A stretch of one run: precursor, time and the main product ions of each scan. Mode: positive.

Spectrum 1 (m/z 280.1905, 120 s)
strong (>30%): 148.990 149.946
medium (5-30%): 56.894 57.948 58.933 87.050 101.007 206.993
weak (<5%): 87.999 115.051 165.047 204.877 223.879

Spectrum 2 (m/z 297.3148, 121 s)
strong (>30%): 56.960 72.986 225.981 227.089 227.837 281.979
medium (5-30%): 69.932 74.986 81.060 82.097 83.010 84.972 87.046 88.006 89.036 90.911 92.002 93.047 99.083 109.008 112.153 122.950 136.903 139.150 196.115 228.280 235.090 261.991

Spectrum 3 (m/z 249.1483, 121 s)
strong (>30%): 56.979 118.072 161.029 193.137
medium (5-30%): 54.917 58.889 67.088 68.964 80.969 85.950 93.079 94.984 105.000 107.094 109.139 114.960 119.045 123.119 132.940 135.159 137.025 147.148 149.105 158.963 160.101 189.122 203.101 213.044

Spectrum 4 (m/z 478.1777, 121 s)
strong (>30%): 148.957 167.081 221.086 223.007 224.991 226.097 227.155 239.054 241.012 295.059 297.106 299.034 301.046 371.160
medium (5-30%): 73.019 91.033 149.986 151.050 168.938 222.104 228.898 240.048 281.030 282.783 296.055 300.099 355.052 357.069

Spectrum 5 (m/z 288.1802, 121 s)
strong (>30%): 69.064 71.069 94.934 99.079 107.069 111.088 112.045 134.932 139.026 140.816 155.090 157.092 162.174 192.237 195.788 216.149 226.144 228.190 232.155 246.154 252.993 260.045 270.158 271.179
medium (5-30%): 114.976 132.881 147.009 239.069

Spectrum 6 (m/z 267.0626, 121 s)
strong (>30%): 56.958 69.065 70.943 83.106 85.066 94.991 99.114 109.046 125.029 148.999 193.109 248.854
medium (5-30%): 66.939 105.095 107.033 111.053 135.038 141.050 147.088 151.000 153.126 158.921 179.124 207.088 225.010 239.077 243.973 249.268

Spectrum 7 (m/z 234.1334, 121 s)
strong (>30%): 111.082 155.037 173.127 217.100
medium (5-30%): 54.982 56.944 70.999 82.988 89.069 99.030 117.114 122.080 129.011 147.047 199.001
weak (<5%): 57.890 173.943 215.959

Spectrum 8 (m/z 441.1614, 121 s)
strong (>30%): 99.045 352.064

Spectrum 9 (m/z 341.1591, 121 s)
strong (>30%): 72.928 91.000 98.971
medium (5-30%): 54.979 80.980 325.022
weak (<5%): 69.031 269.111 323.069

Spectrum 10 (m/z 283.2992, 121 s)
strong (>30%): 88.094 142.099
medium (5-30%): 54.961

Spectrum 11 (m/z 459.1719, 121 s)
strong (>30%): 91.066 149.032 149.968 166.950 167.963 221.052 221.951 224.971 225.976 239.029 240.116 299.078 299.902
medium (5-30%): 73.001 74.062 168.911 226.999 228.078 282.000 295.996 298.138 300.302 313.941 330.691 356.004 370.060 375.171 377.939

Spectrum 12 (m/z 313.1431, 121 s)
strong (>30%): 54.932 57.006 70.919 81.071 91.054 92.126 121.051 139.100 148.997 203.032 226.056
medium (5-30%): 55.954 68.985 82.037 93.079 95.097 97.109 105.051 107.129 111.145 150.061 151.104 156.976 185.029 225.025 226.872 227.175 297.076

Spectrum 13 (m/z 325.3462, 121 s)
strong (>30%): 56.914 68.930 71.055 83.027 86.101 94.959 97.132 111.080
medium (5-30%): 54.996 80.974 92.963 112.983 121.000 123.057 135.100 136.962 143.019 146.888 161.022 175.026 177.019 208.800 224.986 243.182 251.253 261.144 265.276 271.028

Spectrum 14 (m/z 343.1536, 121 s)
strong (>30%): 72.978 91.068 104.978 163.006
medium (5-30%): 56.928 71.043 74.040 74.900 95.005 99.108 100.039 101.018 115.066 123.032 133.033 136.913 157.150 209.082 220.106 240.288 249.082 253.216 283.189 284.928 298.951 325.111 326.684 327.009

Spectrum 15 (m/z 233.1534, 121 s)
strong (>30%): 56.973 59.025 69.032 121.113 135.014 163.032 215.065
medium (5-30%): 80.950 93.125 101.075 105.017 109.106 116.946 119.152 133.116 149.038 159.034 161.002 165.191 168.090 171.135 173.032 174.930 177.123 187.148 191.069 198.055 204.868

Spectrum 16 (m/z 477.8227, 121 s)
strong (>30%): 72.902 89.036 91.087 150.882 167.795 221.055 221.990 222.866 223.943 224.896 226.029 226.977 228.190 238.926 242.265 283.927 297.079 298.014 299.058 299.940 301.993 356.103 363.206 370.151 371.197 372.092 428.908 446.141

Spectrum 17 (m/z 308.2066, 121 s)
strong (>30%): 101.031 121.020 214.130
medium (5-30%): 56.973 73.056 80.907 83.051 87.069 90.934 97.081 98.983 109.113 115.034 121.942 128.923 136.023 151.125 152.049 160.986 162.944 191.069 213.178 247.119 249.003 262.076 272.253 290.077 291.247

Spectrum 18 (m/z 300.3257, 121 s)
strong (>30%): 56.909 71.010 265.108 282.168 283.044 283.995
medium (5-30%): 55.008 57.968 81.051 85.981 88.954 99.040 109.048 111.098 135.150 139.061 176.826 187.154 193.063 197.011 205.065 217.950 223.247 228.166 228.794 230.203 247.241 257.235

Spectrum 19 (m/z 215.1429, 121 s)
strong (>30%): 100.105 121.043 128.064
medium (5-30%): 54.948 56.943 68.992 71.083 73.035 80.985 83.006 95.090 99.125 101.005 105.001 109.013 111.033 118.981 123.103 127.140 136.946 140.953 144.995 158.909 173.113 180.042 187.084 197.196 198.033

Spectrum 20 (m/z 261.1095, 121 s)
strong (>30%): 54.915 56.986 69.047 88.969 94.957 121.005 131.052 136.972 149.034 155.064 157.003 159.052 159.994 173.101 201.096 203.223 215.124 216.160 219.084 225.049 233.077
medium (5-30%): 71.093 112.909 161.039 163.012 175.179 183.144 186.904

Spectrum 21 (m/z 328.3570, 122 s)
strong (>30%): 221.022 239.076
medium (5-30%): 57.016 91.017 98.944 149.006 164.112 225.064 226.990
weak (<5%): 68.996 71.102 85.019 95.032 108.932 111.037 122.971 153.021 153.947 215.220 232.871 233.903 269.099

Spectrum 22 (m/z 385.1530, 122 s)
strong (>30%): 110.959 128.986 146.968
medium (5-30%): 57.042 70.997 73.052 82.971 91.081 100.954 123.147 149.056 220.883 224.111 224.872 226.025 226.895 228.013 229.214 284.854 298.070 300.130 301.062 302.189 355.155
weak (<5%): 222.061 228.887 241.129 301.701

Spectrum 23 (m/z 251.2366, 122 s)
strong (>30%): 58.984
medium (5-30%): 56.981 95.061 98.961 120.064 148.976 153.056 232.918
weak (<5%): 105.036 135.108 163.059 191.099 233.268

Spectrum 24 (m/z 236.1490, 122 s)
strong (>30%): 95.042 140.964 218.970
medium (5-30%): 56.994 57.944 77.025 104.047 105.090 180.074
weak (<5%): 56.046 58.904 133.141 159.104 179.212

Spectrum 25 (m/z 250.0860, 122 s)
strong (>30%): 56.942 58.987 80.956 99.019 101.081 138.017 160.975 162.019 193.092 228.987 232.104
medium (5-30%): 79.028 94.104 104.942 109.023 117.050 119.004 132.137 137.120 151.120 159.955 163.105 174.033 193.843 204.051 205.903 222.161 233.031

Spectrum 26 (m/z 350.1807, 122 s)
strong (>30%): 99.069 147.071 148.162 209.129
medium (5-30%): 54.891 71.022 101.123 113.021 114.866 117.043 120.142 122.890 133.026 143.156 149.074 166.087 170.958 176.923 186.844 192.989 228.794 250.945 289.785 303.122 305.942 318.335 332.391 333.173

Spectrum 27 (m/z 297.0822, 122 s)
strong (>30%): 54.930 56.967 281.053
medium (5-30%): 44.952 70.986 81.033 83.028 85.024 99.005 101.068 123.048 125.055 137.130 142.093 145.062 149.000 179.088 183.024 199.016 203.163 226.869 229.084 231.019 253.268 263.157 270.814 282.020 283.106

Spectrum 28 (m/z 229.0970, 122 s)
strong (>30%): 100.035 108.020
medium (5-30%): 55.001 69.024 83.090 113.986 115.049
weak (<5%): 57.005 72.903 95.126 109.011 141.988

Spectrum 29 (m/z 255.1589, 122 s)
strong (>30%): 54.980 57.011 69.020 70.944 83.090 95.069 97.019 99.025 109.014 121.079 135.109 137.073 237.268
medium (5-30%): 67.057 81.069 88.053 107.088 110.960 114.039 123.112 159.087 167.130 181.065 185.142 195.067 199.190 219.062 236.950

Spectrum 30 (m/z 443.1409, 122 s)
strong (>30%): 203.152
medium (5-30%): 56.948 71.079 139.099 185.074
weak (<5%): 121.087 202.763 240.022

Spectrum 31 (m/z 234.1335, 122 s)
strong (>30%): 56.993 179.151
medium (5-30%): 122.958 175.011 217.147
weak (<5%): 80.964 95.121 101.078 107.057 146.953 161.126 177.153 189.156 219.045

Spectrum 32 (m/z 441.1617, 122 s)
strong (>30%): 58.890 98.958 100.056
medium (5-30%): 68.972 84.971 117.101 119.988 127.009 142.027 216.202 300.959 352.988 377.877 391.705 397.747 403.808
weak (<5%): 86.918 94.922 108.989 175.173 231.914 261.788 303.088 329.828 351.736 361.336 365.199 398.091

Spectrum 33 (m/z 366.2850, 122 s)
strong (>30%): 58.965 100.993
medium (5-30%): 59.967 74.018 80.952 88.049 105.031 114.940 120.084 125.141 137.127 157.079 159.185 174.820 184.172 192.037 199.028 202.984 206.095 211.102 224.889 237.997 244.077 260.283 260.939 265.158 278.292 331.329

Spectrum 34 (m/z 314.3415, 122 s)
strong (>30%): 54.981 81.019 91.065 148.984 149.931 225.079
medium (5-30%): 99.065
weak (<5%): 56.970 153.074

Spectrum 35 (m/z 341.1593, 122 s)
strong (>30%): 72.978 90.994 99.020 100.093 325.960
medium (5-30%): 54.988 56.947 71.103 82.929 84.992 109.034 151.064 154.933 206.054 214.036 226.281 242.223 324.106
weak (<5%): 114.877 137.153 142.865 175.088 264.110 278.983 289.320 309.339 325.118 326.317

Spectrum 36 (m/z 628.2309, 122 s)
strong (>30%): 72.968 223.082 224.954 227.019 240.098 241.114 283.081 297.075 301.093
medium (5-30%): 129.090 148.946 150.007 150.974 167.051 221.182 229.188 239.168 243.030 285.149 295.218 298.185 355.245 356.986 370.036 371.271 373.140 378.187 571.951

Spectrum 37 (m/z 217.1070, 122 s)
strong (>30%): 95.058 140.986
medium (5-30%): 76.990 105.076

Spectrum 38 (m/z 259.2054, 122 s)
strong (>30%): 69.047 98.962 101.017 110.978 129.027 158.977 166.918 175.110 213.120 214.969
medium (5-30%): 54.918 57.060 82.967 105.014 113.963 119.151 122.986 130.043 135.135 141.972 144.993 146.926 182.871 184.959 196.813 202.851 217.245 240.771

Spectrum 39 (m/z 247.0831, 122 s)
strong (>30%): 57.005 94.904 114.994 121.066 201.049 211.244 224.025 229.177
medium (5-30%): 58.915 71.020 73.020 97.046 100.021 105.146 107.127 113.100 116.091 123.093 130.997 133.054 148.933 158.955 161.948 169.058 173.210 185.182 186.918 204.877

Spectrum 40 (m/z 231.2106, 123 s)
strong (>30%): 54.995 56.994 81.062 92.990 99.998 105.084 108.993 120.944 147.059 149.067 156.869 158.875 161.065 171.108 175.209 185.184 203.063 213.011
medium (5-30%): 68.914 83.017 95.030 107.950 115.044 118.971 143.023 152.916 188.019 189.178

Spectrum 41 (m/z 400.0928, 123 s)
strong (>30%): 56.985 88.046 129.088 199.145 214.048 258.734 259.110
medium (5-30%): 54.963 57.892 83.078 95.058 98.944 101.053 129.940 146.842 182.871 191.024 198.790 200.193 212.929 215.009 241.087 256.177 277.241 300.164 329.387 381.898 382.292

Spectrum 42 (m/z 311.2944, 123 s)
strong (>30%): 221.073 224.987 239.023
medium (5-30%): 56.982 72.976 91.000 226.990
weak (<5%): 59.048 69.054 71.069 85.026 95.085 97.001 162.948 195.009

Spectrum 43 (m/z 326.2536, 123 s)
strong (>30%): 58.970
medium (5-30%): 44.997 56.930 69.062 85.090 86.024 86.955 89.092 95.074 111.045 117.081 121.060 136.949 147.015 152.979 167.999 175.062 182.855 183.176 234.197 239.035 241.989 281.223 291.042 308.188 309.192
weak (<5%): 135.923 181.959

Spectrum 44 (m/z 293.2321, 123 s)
strong (>30%): 101.092
medium (5-30%): 56.960 82.959 99.096 101.895 107.095 123.021 133.034 149.040 162.918 191.171 208.901 218.921 275.224
weak (<5%): 66.934 70.992 81.027 109.075 137.171 151.086 159.053 177.055 181.061 214.900 219.236 235.237 257.093 265.035

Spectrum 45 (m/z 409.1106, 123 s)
strong (>30%): 101.066 141.967 224.800 228.232 229.088 243.219 271.817 288.170 314.261 337.947 392.311
medium (5-30%): 88.904 95.067 114.123 119.043 128.933 181.888 210.884 229.811 242.299 245.092 256.071 289.348 308.193 335.930 350.062 381.882 393.145

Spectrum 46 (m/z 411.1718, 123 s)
strong (>30%): 327.159 369.122
medium (5-30%): 127.938 146.958 148.178 149.080 176.033 193.049 197.057 230.930 238.808 242.899 246.936 251.139 268.197 270.121 279.804 293.311 296.256 321.077 333.327 337.152 346.264 349.236 363.265 367.028 383.152 385.066

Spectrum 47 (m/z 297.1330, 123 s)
strong (>30%): 225.018 226.999
medium (5-30%): 56.950 69.031 71.033 72.956 75.031 80.880 83.039 85.041 87.066 90.944 91.974 92.968 97.097 111.142 121.077 139.014 226.128 227.916 229.001 261.096 281.060 282.918
weak (<5%): 73.960 95.058 184.980 265.249

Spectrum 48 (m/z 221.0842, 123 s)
strong (>30%): 148.987
medium (5-30%): 56.998 72.978 75.003 91.027 93.023 121.070 177.109 208.949
weak (<5%): 74.049 94.958 107.098 109.062 111.043 123.077 134.961 163.065

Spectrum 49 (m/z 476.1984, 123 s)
strong (>30%): 90.976 148.953 166.943 221.113 222.065 223.013 223.965 226.114 226.857 239.120 239.921 241.084 298.110 299.104 299.950 301.139 301.987 355.890 370.740 371.945 372.261
medium (5-30%): 169.809 227.837 242.214 296.023 296.786 297.167 314.080

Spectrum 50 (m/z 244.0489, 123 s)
strong (>30%): 54.981 83.031
medium (5-30%): 73.007 111.962 157.953 159.989 215.922 226.133
weak (<5%): 81.000 130.012 132.063 141.040 163.095 169.987

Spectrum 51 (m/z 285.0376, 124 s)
strong (>30%): 54.989 57.025 62.930 71.034 88.115 89.020 99.021 142.105 143.059 144.036 159.936 216.147 243.868 268.975
medium (5-30%): 68.987 81.034 82.967 94.988 109.115 125.098 135.147 141.121 154.937 160.894 162.940 170.108 267.045 270.900

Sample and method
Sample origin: Homo sapiens
MS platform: Orbitrap Eclipse
Study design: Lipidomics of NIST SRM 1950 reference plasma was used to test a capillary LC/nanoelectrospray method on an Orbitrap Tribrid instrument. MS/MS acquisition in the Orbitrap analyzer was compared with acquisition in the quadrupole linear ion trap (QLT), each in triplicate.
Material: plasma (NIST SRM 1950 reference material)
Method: MS/MS in quadrupole linear ion trap
Dataset: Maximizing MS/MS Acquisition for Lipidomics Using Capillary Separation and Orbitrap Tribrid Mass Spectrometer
